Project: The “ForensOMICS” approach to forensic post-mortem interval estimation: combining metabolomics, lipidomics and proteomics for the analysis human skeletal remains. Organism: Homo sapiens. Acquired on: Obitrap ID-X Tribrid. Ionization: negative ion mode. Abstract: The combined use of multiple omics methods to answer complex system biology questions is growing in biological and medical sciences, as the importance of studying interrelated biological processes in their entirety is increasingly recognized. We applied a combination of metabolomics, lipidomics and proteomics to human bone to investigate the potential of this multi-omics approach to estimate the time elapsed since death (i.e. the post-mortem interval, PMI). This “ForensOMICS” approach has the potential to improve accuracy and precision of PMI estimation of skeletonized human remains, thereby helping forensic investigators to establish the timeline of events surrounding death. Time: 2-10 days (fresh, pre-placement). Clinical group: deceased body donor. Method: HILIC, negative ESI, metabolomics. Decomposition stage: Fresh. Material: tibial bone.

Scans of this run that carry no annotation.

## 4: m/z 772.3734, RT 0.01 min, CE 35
[158.9745,100];[100.9329,66];[115.9201,46];[493.2698,41];[232.2594,37];[435.5271,33];[181.1402,32];[115.0165,25];[121.1301,24]

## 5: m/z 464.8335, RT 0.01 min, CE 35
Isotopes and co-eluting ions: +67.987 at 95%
[260.8719,100];[328.8586,34];[396.8470,15];[328.0925,14];[396.7857,13];[459.7698,13];[293.8549,12];[180.9949,12];[194.0773,12];[424.9539,12]

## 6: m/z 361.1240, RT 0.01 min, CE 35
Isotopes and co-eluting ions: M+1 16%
[61.9878,100];[173.4084,46];[147.3101,33];[147.3190,13];[147.3376,13];[147.3293,13];[147.3011,12];[147.2914,9];[91.4417,8];[74.6774,8];[133.6172,7];[192.6330,7];[180.3781,7];[245.4435,7];[71.1111,7];[84.4302,7];[246.4047,7]

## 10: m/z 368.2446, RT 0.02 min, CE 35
[324.0912,100];[296.0970,63];[224.0760,39];[199.0442,25];[251.9974,22];[86.1118,19];[273.8014,18];[80.8971,17];[283.1382,17]

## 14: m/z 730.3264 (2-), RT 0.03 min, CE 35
[173.4017,100];[173.4112,63];[158.9741,27];[552.3353,26];[684.4309,17];[1094.6713,15];[741.0861,15];[612.1656,14];[1049.8638,13];[360.1579,13];[1182.7635,13];[270.2780,12]

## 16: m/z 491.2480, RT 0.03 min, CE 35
[100.9329,100];[158.9745,95];[115.9200,61];[398.8036,9];[343.1108,8];[470.1234,7];[143.1624,7];[194.0485,7];[294.0272,7];[209.0755,7];[156.1762,7];[259.7665,7];[134.8204,7]

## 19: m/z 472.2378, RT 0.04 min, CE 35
[117.1443,100];[198.9895,84];[190.8257,82];[216.9629,73]

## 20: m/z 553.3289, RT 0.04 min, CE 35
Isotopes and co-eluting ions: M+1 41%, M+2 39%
[100.9331,100];[158.9745,58];[467.7547,48];[82.9481,46];[72.0607,44]

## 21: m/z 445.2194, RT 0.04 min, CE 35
[112.9848,100];[68.9952,33];[104.9533,9];[435.9045,6];[289.8948,6];[105.1431,6];[79.9237,5];[331.9167,5];[109.8489,5]

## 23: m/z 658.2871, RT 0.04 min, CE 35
[480.2949,100];[612.3913,79];[100.9328,17];[292.7993,15];[506.1454,14];[258.9233,13]

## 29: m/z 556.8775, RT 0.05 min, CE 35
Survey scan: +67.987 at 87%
[284.9310,100];[352.9155,90];[129.9732,81];[148.9564,79];[84.0915,76];[402.1681,69];[386.3457,69];[414.3763,68];[381.3240,67];[91.9432,59]

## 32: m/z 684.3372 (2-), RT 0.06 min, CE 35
[173.4041,100];[923.5968,9];[678.0464,9];[439.2332,9];[428.2663,9];[315.8680,9];[475.4275,9];[505.3185,9];[444.2449,8];[367.4329,8];[505.7226,8];[267.0388,8];[394.4702,8];[140.4814,8];[283.8651,8];[420.4001,8];[152.9502,7];[124.8100,6]

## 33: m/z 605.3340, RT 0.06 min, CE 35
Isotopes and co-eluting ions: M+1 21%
[100.9330,100];[158.9744,80];[115.9200,44];[289.8183,26];[212.1912,24];[257.1895,23];[181.8041,23];[546.3849,23];[134.9657,23]

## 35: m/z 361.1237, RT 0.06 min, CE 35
[61.9878,100];[98.9993,7];[156.8030,7];[291.3599,6];[164.8214,6];[73.9989,5]

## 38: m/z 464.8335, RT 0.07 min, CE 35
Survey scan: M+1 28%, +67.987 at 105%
[260.8718,100];[328.8597,54];[102.9955,15];[105.1022,15];[293.3113,15];[232.1544,14];[105.1109,14];[363.1204,14];[192.9270,13];[205.8398,13];[129.9735,12]

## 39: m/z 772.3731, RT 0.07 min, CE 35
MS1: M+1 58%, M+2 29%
[158.9744,100];[100.9328,70];[733.4650,67];[476.0494,66];[463.3782,62];[145.8853,52];[308.9572,52];[164.8962,48];[115.9197,47];[89.0910,32]

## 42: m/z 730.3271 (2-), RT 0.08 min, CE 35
[173.4077,100];[158.9745,20];[173.3986,13];[462.2834,12];[166.6014,11];[1258.8430,11];[453.8318,10];[567.3814,9];[594.3829,9];[849.2737,9];[281.8936,8];[321.6288,8];[379.0809,8];[710.9308,8];[279.1459,8];[193.0492,8];[196.4197,8];[155.4691,8]

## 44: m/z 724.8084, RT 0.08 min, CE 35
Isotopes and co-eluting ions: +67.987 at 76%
[248.9007,100];[112.9855,71];[452.8622,67];[316.8873,47];[489.3969,47];[384.8759,44];[368.8810,40];[183.8466,38];[599.3329,36];[422.2210,35]

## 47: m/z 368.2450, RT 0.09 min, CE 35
[324.0914,100];[224.0751,55];[296.0973,43];[199.0440,25];[268.0664,24];[115.1441,23];[111.1126,21];[284.7047,21];[201.7948,21];[346.2716,19]

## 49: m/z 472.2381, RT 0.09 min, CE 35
[355.4153,100];[186.0954,99];[106.8910,96];[318.3073,95];[288.9481,80]

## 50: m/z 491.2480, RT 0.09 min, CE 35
[158.9745,100];[100.9329,100];[115.9199,59];[445.3527,12];[402.7165,7];[441.7464,7];[179.8819,7];[118.1536,6];[379.8643,6]

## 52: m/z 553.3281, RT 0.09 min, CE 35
[158.9748,100];[115.9202,87];[497.2026,64];[311.6837,64];[380.4199,58];[146.8905,56];[452.1204,56];[360.9050,55];[448.1577,55];[241.1113,53];[99.9677,48]

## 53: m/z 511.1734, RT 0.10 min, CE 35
[333.0714,100];[102.9562,51];[158.9748,48];[465.1675,41];[499.7716,30];[112.9850,30];[165.2109,27];[124.9803,27];[239.9251,27];[201.2066,26];[497.4478,26]

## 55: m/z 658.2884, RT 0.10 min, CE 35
[480.2950,100];[612.3913,51];[375.2375,15];[462.2852,13];[100.9330,12];[158.9744,11];[126.8819,6];[358.0646,6];[136.0454,6]

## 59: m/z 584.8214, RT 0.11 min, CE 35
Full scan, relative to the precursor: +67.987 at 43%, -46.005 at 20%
[244.8863,100];[339.0504,85];[489.3765,83];[295.1639,78];[131.9816,71]

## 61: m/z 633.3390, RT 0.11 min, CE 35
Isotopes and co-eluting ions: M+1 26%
[494.7292,100];[110.0587,94];[593.7632,94];[401.4088,93];[183.9557,86];[213.0878,85];[115.0515,83];[550.2681,83]

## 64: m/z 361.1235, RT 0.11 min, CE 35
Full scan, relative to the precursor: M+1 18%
[61.9878,100];[91.9958,6];[302.7004,6];[78.0579,6];[78.0275,5];[69.8979,5]

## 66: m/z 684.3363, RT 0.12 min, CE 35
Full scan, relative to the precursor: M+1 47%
[112.9848,100];[620.9888,51];[395.3084,34];[246.7828,34]

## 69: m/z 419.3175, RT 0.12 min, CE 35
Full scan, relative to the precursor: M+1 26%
[89.0238,100];[148.9561,34];[216.9425,29];[288.9591,26];[147.0166,22]

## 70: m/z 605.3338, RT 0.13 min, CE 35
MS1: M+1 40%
[100.9330,100];[158.9747,99];[115.9202,43];[112.9850,27];[434.4214,25];[173.1277,23];[599.5388,22];[521.2462,21];[105.1095,21];[148.8088,21]

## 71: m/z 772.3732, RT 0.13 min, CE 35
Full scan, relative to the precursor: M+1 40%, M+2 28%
[158.9743,100];[100.9328,77];[225.8496,54];[185.1372,45];[110.0468,37];[105.1315,32];[107.8887,30];[100.0342,27];[94.0397,23]

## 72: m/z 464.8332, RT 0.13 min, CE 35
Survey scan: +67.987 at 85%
[260.8718,100];[328.8595,64];[396.8443,17];[380.1268,13]

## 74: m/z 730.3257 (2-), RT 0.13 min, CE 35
[173.4021,100];[158.9745,35];[173.4115,32];[684.4301,30];[949.3787,24];[1115.2168,22];[552.3335,21];[637.7642,21];[341.1606,18];[436.4350,17];[296.0677,16];[145.4042,14];[157.5479,14];[149.5275,14];[143.7375,14];[131.6119,12];[129.4996,12]

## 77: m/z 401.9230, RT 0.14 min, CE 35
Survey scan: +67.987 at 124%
[129.9750,100];[102.0691,36];[390.4069,36];[90.8790,35];[94.1304,30]

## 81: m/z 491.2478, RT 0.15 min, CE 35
[100.9330,100];[158.9745,93];[115.9200,64];[459.3485,8];[350.2097,8];[309.7280,8];[337.8688,8];[379.2900,8];[459.7844,7];[104.0042,7]

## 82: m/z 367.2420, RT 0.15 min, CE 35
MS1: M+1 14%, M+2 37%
[324.0912,100];[224.0759,76];[199.0444,52];[296.0964,45];[223.0204,31];[77.9810,31];[91.0057,26];[227.8192,25];[158.0292,24];[224.1510,24]

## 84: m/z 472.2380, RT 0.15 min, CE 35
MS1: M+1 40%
[132.8291,100];[418.2792,98];[453.7213,97];[423.8705,96];[144.9508,95];[457.8900,93];[251.8984,87];[139.0511,84];[139.1751,82];[112.0113,81];[195.1387,78];[180.0237,78]

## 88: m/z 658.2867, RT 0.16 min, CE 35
[480.2949,100];[612.3918,72];[462.2841,19];[375.2376,19];[100.9330,18];[518.8820,10];[555.0687,10];[158.9749,9];[173.1196,9];[78.9481,8];[387.4491,8]

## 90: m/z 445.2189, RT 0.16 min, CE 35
[112.9849,100];[68.9952,35];[179.0563,4];[67.8928,4];[417.9352,4];[157.9219,4]

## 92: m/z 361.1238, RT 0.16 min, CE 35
[61.9878,100];[97.8771,5];[168.1077,5];[131.1663,5]

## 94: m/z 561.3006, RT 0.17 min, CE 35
[112.9849,100];[189.8655,91];[493.4385,84];[166.0121,80];[116.8880,74];[195.1771,71];[237.2612,67]

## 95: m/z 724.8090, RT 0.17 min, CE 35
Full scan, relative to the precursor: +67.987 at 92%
[112.9853,100];[316.8868,98];[248.8994,88];[185.8978,69]

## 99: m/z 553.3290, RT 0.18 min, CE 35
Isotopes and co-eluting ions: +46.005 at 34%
[100.9329,100];[158.9746,96];[187.1193,83];[115.9200,79];[155.1450,74];[148.0259,72];[115.0579,70];[520.1625,69];[92.0419,67];[220.7649,64];[81.9286,59]

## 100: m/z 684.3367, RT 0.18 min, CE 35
[112.9848,100];[476.1403,60];[497.2037,57];[259.2143,56];[205.0016,52];[289.1897,52];[141.1464,50];[236.0129,49]

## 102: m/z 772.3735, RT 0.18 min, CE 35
[158.9743,100];[594.3803,82];[100.9329,56];[221.1722,48];[729.2285,41];[644.9806,40];[410.7130,39];[167.9796,37];[115.9202,35];[152.8312,31]

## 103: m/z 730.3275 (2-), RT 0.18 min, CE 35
[173.4097,100];[173.4001,54];[684.4272,27];[552.3328,23];[158.9741,18];[609.0909,15];[1067.3452,14];[777.1942,13];[583.2700,13];[353.8161,13];[295.4669,12];[288.6809,12];[170.8875,12];[222.8037,11]

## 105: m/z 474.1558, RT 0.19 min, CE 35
[474.1556,100];[349.7134,41];[419.0518,36];[86.9302,32];[447.4799,32];[207.8489,31]

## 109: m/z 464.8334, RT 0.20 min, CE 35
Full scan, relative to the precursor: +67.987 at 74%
[260.8718,100];[328.8590,33];[396.8454,18];[306.0997,13];[200.0044,13];[155.1236,13];[152.0806,13];[361.2430,12];[235.2132,12];[70.0056,12];[323.3770,11];[234.1781,11]

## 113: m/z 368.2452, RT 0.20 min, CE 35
[324.0914,100];[224.0756,94];[296.0967,90];[199.0446,53];[236.0390,31];[329.2925,27];[244.0334,27];[95.8726,26];[126.1027,26]

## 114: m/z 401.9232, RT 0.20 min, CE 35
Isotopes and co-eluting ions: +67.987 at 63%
[173.4061,100];[129.9749,31];[308.5345,12];[257.9784,11];[312.5074,11];[371.5052,10];[102.5675,10];[85.8234,10]

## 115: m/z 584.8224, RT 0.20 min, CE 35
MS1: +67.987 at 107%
[380.8608,100];[312.8746,79];[244.8867,77];[303.8082,57];[165.0768,52];[230.1625,51];[457.0242,50];[74.0864,49];[112.9241,42]

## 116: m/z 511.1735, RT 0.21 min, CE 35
[102.9560,100];[465.1677,94];[333.0714,82];[238.9296,45];[315.0611,40];[160.1759,32];[289.8224,28];[148.8295,28];[122.9134,27];[74.0211,27];[138.0771,25];[118.8411,25];[246.9750,25];[338.8586,25];[327.0515,25];[258.9258,24]

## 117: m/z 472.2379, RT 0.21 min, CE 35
[166.8259,100];[104.9251,96];[248.8419,95];[397.3478,89];[341.9326,87];[78.8832,85];[302.2515,83];[73.9723,77];[149.8297,77];[148.1689,76]

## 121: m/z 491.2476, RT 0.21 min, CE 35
[100.9329,100];[158.9744,78];[115.9199,49];[253.1765,9];[445.3521,8];[331.2658,7];[117.0848,7];[197.1716,6];[79.8886,6]

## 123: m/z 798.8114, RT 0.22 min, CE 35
[254.9149,100];[751.7957,71];[335.9173,62];[418.9008,61];[153.1772,58];[160.0369,55];[172.0929,53];[135.1149,46]

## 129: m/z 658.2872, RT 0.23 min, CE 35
[480.2950,100];[612.3907,48];[326.0063,10];[316.8163,10];[312.9236,9];[102.0946,9];[594.2943,8];[165.2059,8];[177.1674,8]

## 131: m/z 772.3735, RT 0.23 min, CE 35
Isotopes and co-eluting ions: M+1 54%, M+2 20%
[158.9744,100];[328.6788,77];[643.0970,73];[115.9200,70];[197.8732,69];[194.8028,62];[301.1877,62];[355.1861,58];[253.0307,55];[169.0533,53];[100.9329,46]

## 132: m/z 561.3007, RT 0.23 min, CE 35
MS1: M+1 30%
[112.9849,100];[265.9726,77];[306.0160,75];[290.8688,73];[83.0893,73];[360.2538,70]

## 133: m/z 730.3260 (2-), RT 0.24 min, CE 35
[173.4064,100];[158.9745,28];[684.4304,25];[594.3790,11];[462.2814,10];[1442.1881,10];[537.0387,9];[1217.8281,9];[1313.4323,8];[180.7668,8];[552.3322,8];[205.9359,8];[254.8847,8];[406.8040,7];[138.1735,7];[163.0220,7];[151.0075,6];[223.6795,6]

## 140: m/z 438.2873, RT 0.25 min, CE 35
[173.4044,100];[147.3100,49];[147.3289,25];[147.3007,25];[147.3188,22];[147.2912,20];[147.3371,18];[299.5008,14];[82.2945,13];[88.5838,13];[109.9905,13];[127.5606,13];[126.6295,12];[264.2363,12];[123.2982,11];[81.0502,11]
